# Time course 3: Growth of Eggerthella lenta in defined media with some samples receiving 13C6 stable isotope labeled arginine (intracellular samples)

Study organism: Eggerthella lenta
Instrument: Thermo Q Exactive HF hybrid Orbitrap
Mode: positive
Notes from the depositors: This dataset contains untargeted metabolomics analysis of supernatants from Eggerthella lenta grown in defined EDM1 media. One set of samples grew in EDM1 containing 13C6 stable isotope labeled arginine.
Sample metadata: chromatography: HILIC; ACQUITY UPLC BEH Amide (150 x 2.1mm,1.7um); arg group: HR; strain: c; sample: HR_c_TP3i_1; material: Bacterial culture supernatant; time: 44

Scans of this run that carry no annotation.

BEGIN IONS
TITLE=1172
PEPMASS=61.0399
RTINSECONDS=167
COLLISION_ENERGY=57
54.969 1
61.040 100
END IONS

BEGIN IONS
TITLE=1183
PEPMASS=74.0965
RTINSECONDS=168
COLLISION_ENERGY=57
74.060 1
74.097 100
END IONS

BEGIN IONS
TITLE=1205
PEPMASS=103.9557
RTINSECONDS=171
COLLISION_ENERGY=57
62.929 100
END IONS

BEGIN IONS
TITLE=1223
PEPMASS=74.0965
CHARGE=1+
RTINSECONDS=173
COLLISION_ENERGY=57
74.060 2
74.097 100
END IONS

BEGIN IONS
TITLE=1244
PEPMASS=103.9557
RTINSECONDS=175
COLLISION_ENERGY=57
62.929 100
END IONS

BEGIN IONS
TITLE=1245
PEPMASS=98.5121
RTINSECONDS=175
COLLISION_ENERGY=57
55.935 35
56.942 95
57.935 8
57.943 2
70.065 2
72.937 100
73.938 2
90.948 47
END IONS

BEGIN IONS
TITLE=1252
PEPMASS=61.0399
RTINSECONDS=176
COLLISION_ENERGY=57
55.562 2
61.040 100
END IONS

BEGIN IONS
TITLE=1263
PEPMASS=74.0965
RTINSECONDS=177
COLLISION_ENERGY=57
74.060 1
74.097 100
END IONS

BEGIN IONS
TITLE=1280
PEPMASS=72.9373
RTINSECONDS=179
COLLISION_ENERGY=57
55.055 100
56.050 30
56.058 21
57.058 31
67.098 6
70.769 5
END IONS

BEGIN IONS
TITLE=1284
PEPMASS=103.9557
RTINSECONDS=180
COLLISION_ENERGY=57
62.929 100
END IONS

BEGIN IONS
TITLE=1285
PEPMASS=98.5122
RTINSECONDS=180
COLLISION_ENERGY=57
55.935 34
56.943 99
57.935 6
72.937 100
73.938 3
90.948 56
END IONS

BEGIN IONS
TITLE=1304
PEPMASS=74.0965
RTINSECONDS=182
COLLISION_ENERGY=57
74.060 1
74.097 100
END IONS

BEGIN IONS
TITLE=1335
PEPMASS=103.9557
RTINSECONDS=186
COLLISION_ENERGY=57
62.929 100
END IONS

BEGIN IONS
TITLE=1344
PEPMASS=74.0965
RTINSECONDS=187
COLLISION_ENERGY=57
74.060 1
74.097 100
END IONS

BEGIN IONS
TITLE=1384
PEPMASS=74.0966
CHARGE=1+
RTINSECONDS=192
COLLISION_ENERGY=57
56.050 1
74.097 100
END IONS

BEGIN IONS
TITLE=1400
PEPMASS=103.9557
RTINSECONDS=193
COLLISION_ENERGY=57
62.929 100
END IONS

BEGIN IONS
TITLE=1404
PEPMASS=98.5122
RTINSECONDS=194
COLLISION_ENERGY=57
55.935 34
56.943 90
57.935 7
70.065 2
72.937 100
73.938 3
90.948 49
END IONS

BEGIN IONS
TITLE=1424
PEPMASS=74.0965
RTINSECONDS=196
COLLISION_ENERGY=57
74.060 1
74.097 100
END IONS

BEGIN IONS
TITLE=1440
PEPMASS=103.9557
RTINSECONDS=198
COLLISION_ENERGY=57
62.929 100
END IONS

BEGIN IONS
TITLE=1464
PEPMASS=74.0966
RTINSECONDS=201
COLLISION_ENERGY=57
74.060 1
74.097 100
END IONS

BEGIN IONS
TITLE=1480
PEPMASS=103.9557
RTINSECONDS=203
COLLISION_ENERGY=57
62.929 100
END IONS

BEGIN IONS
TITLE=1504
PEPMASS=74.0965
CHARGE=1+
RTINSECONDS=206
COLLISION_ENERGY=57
74.060 1
74.097 100
END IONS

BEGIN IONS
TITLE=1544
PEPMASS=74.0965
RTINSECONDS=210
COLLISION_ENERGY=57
74.060 1
74.097 100
END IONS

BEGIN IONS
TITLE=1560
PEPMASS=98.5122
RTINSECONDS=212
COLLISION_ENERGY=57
55.935 26
56.943 85
57.935 7
72.937 100
73.938 2
90.948 55
END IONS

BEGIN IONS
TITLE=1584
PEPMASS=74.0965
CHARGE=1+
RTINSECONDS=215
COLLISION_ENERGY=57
56.050 1
74.097 100
END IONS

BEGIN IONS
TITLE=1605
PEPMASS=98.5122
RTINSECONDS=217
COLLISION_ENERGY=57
55.935 30
56.943 89
57.935 7
57.943 2
72.937 100
73.938 3
90.948 52
END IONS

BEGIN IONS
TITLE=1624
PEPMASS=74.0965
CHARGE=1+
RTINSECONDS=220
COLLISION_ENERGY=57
56.050 1
74.097 100
END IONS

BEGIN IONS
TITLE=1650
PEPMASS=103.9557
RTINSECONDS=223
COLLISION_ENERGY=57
62.929 100
END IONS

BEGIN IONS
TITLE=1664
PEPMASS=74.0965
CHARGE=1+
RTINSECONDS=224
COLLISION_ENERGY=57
56.050 1
74.097 100
END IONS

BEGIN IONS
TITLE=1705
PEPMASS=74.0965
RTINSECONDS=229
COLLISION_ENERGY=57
74.060 1
74.097 100
END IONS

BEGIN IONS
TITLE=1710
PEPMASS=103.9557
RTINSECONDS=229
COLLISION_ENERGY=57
62.929 100
END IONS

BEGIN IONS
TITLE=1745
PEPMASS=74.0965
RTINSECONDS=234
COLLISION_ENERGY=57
56.049 1
74.097 100
END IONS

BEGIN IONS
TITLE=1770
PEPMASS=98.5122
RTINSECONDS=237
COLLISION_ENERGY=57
55.935 34
56.943 77
57.935 8
57.943 3
70.065 2
72.937 100
73.938 3
90.948 66
END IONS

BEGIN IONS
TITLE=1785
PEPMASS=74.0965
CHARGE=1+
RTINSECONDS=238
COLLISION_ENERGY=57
74.061 1
74.097 100
END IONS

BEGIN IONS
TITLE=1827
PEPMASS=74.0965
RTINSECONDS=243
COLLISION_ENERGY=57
74.060 1
74.097 100
END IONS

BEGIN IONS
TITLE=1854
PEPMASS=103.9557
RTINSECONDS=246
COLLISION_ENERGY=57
62.929 100
END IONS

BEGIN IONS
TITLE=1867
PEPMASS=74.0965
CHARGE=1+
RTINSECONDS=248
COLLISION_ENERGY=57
58.065 1
74.097 100
END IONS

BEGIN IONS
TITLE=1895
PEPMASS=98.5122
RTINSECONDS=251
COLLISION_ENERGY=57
55.935 31
56.943 90
57.935 6
57.943 2
72.937 100
73.938 2
90.948 49
END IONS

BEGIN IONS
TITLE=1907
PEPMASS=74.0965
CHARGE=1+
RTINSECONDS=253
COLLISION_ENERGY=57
58.065 1
74.097 100
END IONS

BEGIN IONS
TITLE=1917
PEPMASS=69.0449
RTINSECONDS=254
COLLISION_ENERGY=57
69.045 100
END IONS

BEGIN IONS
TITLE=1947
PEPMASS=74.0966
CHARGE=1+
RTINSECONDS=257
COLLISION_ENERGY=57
56.050 1
74.097 100
END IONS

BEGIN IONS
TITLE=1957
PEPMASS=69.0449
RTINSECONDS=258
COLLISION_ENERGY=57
69.045 100
END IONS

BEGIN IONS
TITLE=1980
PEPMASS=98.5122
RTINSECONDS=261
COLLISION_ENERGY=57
55.935 28
56.942 78
57.935 5
57.943 2
72.937 100
90.948 59
END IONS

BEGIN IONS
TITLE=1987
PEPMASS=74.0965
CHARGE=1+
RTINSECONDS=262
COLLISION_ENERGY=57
74.060 1
74.097 100
END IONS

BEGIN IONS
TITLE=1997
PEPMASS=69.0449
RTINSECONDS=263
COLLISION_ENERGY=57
55.935 1
69.045 100
END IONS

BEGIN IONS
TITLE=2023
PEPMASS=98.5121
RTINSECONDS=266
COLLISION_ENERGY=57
55.935 32
56.942 84
57.935 5
72.937 100
90.948 61
END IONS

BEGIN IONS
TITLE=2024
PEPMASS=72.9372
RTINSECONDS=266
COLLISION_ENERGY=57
53.039 8
55.055 100
56.050 42
56.058 12
57.058 21
57.986 7
64.682 7
67.932 7
END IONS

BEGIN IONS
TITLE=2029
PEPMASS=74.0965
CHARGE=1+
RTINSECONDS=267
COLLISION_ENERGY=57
74.060 1
74.097 100
END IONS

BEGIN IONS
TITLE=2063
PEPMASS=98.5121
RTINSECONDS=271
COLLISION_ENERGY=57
55.935 30
56.943 87
57.935 4
72.937 100
73.938 3
90.948 51
END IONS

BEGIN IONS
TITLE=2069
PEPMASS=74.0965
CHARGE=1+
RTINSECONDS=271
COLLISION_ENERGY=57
74.060 1
74.097 100
END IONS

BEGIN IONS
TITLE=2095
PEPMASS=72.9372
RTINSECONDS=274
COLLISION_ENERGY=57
54.141 5
55.055 100
56.050 43
56.058 14
57.058 30
61.967 5
END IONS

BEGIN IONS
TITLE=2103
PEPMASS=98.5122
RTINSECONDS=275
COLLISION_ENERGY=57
55.935 30
56.943 93
57.935 5
57.943 2
72.937 100
73.938 2
90.948 47
END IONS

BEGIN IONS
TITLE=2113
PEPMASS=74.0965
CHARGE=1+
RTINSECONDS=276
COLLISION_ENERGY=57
74.060 1
74.097 100
END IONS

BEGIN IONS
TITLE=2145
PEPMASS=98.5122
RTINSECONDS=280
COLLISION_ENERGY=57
55.935 32
56.942 100
57.935 4
57.943 4
72.937 99
73.938 2
90.948 41
END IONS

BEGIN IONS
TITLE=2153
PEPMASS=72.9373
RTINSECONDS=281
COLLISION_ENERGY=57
55.055 100
56.050 33
56.058 19
57.058 28
62.988 4
66.601 4
67.338 4
END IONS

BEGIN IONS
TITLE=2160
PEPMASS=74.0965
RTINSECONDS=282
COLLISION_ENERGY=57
74.060 1
74.097 100
END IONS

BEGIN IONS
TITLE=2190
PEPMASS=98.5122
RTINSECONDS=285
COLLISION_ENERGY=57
55.935 34
56.943 100
57.935 4
57.943 2
72.937 99
73.938 3
90.948 38
END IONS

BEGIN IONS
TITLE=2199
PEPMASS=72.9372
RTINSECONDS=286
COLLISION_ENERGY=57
53.039 6
55.055 100
56.050 31
56.058 11
57.058 20
59.491 3
END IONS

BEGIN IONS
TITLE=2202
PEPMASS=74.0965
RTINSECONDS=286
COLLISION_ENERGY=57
56.050 1
74.097 100
END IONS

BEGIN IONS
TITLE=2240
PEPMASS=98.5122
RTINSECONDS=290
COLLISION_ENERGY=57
55.935 30
56.942 93
57.935 4
57.943 2
72.937 100
73.938 3
90.948 46
END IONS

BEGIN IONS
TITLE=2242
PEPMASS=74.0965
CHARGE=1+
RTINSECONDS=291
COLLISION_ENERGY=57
74.060 1
74.097 100
END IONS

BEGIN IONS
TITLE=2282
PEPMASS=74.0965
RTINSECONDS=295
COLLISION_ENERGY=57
74.060 1
74.097 100
END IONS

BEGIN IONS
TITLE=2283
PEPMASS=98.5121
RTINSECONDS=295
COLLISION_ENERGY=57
55.935 32
56.942 100
57.935 3
57.943 2
72.937 85
73.938 2
90.948 31
END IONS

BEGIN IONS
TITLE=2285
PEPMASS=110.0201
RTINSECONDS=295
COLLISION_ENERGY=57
62.053 40
73.097 40
82.959 39
87.004 100
105.003 44
105.055 44
END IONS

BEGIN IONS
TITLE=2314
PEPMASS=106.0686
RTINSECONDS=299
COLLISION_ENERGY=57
60.045 4
61.011 10
64.927 100
89.042 20
END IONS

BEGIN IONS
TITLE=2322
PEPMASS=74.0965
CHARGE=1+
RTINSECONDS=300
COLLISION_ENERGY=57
74.060 1
74.097 100
END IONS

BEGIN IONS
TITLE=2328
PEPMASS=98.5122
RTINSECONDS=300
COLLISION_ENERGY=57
55.935 31
56.943 100
57.935 3
57.943 2
72.937 87
73.938 2
90.948 34
END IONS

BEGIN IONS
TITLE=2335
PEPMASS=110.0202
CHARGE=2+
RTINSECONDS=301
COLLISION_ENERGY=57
52.763 31
62.918 36
73.856 34
83.347 32
87.004 100
92.050 34
96.010 36
108.460 36
113.964 61
131.974 48
END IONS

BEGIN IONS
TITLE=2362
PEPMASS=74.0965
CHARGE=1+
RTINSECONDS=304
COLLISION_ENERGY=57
74.060 1
74.097 100
END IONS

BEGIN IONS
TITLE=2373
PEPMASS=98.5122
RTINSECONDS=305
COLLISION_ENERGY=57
55.935 32
56.942 100
57.935 3
57.943 3
72.937 95
90.948 38
END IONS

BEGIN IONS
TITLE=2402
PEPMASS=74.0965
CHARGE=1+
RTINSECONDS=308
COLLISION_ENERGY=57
74.060 1
74.097 100
END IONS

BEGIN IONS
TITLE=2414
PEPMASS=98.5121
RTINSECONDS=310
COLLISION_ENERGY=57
55.935 31
56.943 100
57.935 4
57.943 2
72.937 92
73.938 2
90.948 41
END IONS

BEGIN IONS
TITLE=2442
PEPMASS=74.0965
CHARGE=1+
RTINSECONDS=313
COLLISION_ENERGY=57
74.060 1
74.097 100
END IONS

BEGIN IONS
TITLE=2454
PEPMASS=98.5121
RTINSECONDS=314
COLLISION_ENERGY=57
55.935 36
56.943 100
57.935 4
57.943 3
70.065 2
72.937 100
73.938 3
90.948 46
END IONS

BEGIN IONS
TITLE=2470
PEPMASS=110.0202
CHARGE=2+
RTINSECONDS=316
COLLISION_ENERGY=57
65.039 38
68.163 32
70.969 31
87.004 100
END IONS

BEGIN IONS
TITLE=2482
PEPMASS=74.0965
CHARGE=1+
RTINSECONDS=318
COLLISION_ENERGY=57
74.060 1
74.097 100
END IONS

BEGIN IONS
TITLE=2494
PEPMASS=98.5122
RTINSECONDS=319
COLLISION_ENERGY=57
55.935 32
56.943 100
57.935 4
72.937 100
73.938 3
90.948 49
END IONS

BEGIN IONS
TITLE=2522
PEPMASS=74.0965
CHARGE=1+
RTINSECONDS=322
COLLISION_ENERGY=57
74.060 1
74.097 100
END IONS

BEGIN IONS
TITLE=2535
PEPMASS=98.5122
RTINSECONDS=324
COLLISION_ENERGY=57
55.935 31
56.942 86
57.935 3
70.065 2
72.937 100
90.948 54
END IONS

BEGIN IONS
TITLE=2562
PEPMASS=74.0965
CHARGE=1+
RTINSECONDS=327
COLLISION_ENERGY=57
74.060 1
74.097 100
END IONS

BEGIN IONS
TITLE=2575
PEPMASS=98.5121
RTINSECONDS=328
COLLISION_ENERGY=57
55.935 33
56.942 75
57.935 4
70.065 2
72.937 100
90.948 61
END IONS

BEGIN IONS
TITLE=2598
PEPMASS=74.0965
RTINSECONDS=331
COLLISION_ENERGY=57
74.060 1
74.097 100
END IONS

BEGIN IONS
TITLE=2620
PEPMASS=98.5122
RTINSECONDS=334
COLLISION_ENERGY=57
55.935 29
56.943 79
57.935 5
70.065 3
72.937 100
73.938 2
90.948 55
END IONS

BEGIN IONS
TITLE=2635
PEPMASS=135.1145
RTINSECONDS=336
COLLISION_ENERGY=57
61.059 10
74.079 100
75.063 21
95.049 3
107.049 3
117.104 8
135.114 12
END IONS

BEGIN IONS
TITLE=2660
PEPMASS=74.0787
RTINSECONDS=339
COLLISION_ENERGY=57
57.045 1
72.063 2
74.079 100
END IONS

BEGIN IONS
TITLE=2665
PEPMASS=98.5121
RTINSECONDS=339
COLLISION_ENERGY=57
55.935 31
56.942 66
57.935 3
70.065 3
72.937 100
73.938 2
90.948 80
91.948 2
END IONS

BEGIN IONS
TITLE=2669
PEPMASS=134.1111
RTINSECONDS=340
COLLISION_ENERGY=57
61.059 4
72.081 18
73.075 61
74.079 100
75.063 4
92.900 4
116.101 8
117.104 7
134.111 3
END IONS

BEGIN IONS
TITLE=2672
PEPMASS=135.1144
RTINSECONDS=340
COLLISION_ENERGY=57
74.079 100
75.063 3
117.104 7
135.114 4
END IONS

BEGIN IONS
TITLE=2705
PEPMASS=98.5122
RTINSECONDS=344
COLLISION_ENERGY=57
55.055 2
55.935 33
56.943 72
57.935 4
70.065 3
72.937 100
73.938 2
90.948 67
END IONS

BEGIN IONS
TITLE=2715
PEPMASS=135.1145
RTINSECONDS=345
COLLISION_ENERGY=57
61.059 4
74.079 100
75.063 8
107.049 2
117.104 10
135.114 7
END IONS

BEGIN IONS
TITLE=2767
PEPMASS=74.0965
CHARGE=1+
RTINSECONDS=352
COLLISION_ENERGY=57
56.050 1
74.097 100
END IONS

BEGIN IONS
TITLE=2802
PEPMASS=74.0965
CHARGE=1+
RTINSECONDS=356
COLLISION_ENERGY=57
56.050 1
74.097 100
END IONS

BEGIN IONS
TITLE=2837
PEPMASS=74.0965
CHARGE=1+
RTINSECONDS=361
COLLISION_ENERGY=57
74.060 1
74.097 100
END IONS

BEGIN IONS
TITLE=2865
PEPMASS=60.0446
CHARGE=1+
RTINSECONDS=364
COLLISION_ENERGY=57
60.045 100
60.056 91
60.064 97
END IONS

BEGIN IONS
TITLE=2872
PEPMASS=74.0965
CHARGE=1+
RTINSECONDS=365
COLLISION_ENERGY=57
74.060 1
74.097 100
END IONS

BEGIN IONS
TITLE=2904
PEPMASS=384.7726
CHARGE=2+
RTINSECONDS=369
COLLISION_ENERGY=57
58.065 13
79.054 8
81.070 30
84.081 49
99.044 9
102.091 95
123.117 18
145.050 8
202.107 21
384.772 100
END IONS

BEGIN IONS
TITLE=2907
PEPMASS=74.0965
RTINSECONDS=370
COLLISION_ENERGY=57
74.060 1
74.097 100
END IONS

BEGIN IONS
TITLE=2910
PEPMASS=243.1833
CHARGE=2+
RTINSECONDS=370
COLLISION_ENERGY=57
58.065 7
62.060 14
67.054 5
79.054 5
81.070 21
84.081 21
102.091 100
123.117 24
243.183 65
302.197 25
END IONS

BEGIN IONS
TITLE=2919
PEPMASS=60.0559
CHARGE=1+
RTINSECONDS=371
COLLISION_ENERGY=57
60.056 100
END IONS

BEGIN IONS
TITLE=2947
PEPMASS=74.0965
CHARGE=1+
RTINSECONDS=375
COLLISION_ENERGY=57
74.060 1
74.097 100
END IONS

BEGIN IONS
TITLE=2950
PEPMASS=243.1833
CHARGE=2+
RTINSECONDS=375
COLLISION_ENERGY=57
57.070 19
81.070 36
84.081 24
85.065 25
102.091 100
123.117 36
193.139 65
202.108 31
243.183 82
345.237 25
END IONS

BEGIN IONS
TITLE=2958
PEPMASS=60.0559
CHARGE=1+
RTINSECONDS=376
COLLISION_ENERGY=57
60.045 15
60.056 100
60.064 16
END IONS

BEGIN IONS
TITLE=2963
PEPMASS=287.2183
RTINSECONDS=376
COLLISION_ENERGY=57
75.076 10
90.044 6
92.110 8
104.074 27
148.155 5
177.153 6
195.177 28
224.175 37
226.894 6
287.218 100
END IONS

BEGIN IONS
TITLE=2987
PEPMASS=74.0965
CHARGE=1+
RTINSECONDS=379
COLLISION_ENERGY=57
74.060 1
74.097 100
END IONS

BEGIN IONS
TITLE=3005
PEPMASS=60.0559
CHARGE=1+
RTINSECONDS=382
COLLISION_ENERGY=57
60.045 53
60.056 100
60.064 44
END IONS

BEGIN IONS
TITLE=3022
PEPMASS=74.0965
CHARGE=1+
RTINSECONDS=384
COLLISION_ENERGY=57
74.060 1
74.097 100
END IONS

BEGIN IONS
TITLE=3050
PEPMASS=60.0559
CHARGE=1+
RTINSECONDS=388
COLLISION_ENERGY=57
60.045 64
60.056 100
60.064 50
END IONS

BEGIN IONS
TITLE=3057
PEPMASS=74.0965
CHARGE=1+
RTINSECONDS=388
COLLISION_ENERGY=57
74.060 1
74.097 100
END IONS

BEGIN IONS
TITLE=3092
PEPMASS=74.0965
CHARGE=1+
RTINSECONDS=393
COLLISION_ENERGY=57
74.060 1
74.097 100
END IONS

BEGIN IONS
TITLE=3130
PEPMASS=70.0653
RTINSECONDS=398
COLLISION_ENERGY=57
68.050 2
70.065 100
END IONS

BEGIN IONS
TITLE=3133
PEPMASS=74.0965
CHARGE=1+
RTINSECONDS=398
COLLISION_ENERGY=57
74.097 100
END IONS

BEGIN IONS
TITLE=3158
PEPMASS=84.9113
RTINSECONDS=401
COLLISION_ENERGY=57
56.050 1
84.911 100
END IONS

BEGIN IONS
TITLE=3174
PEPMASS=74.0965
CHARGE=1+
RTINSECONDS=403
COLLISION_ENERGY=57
74.060 1
74.097 100
END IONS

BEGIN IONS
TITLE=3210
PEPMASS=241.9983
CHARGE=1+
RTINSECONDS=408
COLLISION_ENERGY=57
60.497 1
60.501 2
79.946 1
241.998 100
END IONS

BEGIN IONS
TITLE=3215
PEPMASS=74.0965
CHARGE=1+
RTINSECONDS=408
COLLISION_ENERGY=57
56.050 1
74.097 100
END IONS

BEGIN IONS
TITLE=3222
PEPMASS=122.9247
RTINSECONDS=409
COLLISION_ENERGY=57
103.776 99
120.684 100
END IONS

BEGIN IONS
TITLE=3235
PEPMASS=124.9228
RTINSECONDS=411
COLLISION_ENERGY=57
69.045 74
84.044 71
95.060 72
107.061 71
109.076 100
119.101 45
END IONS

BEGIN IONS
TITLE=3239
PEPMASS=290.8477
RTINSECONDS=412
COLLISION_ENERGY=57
122.925 100
206.887 11
END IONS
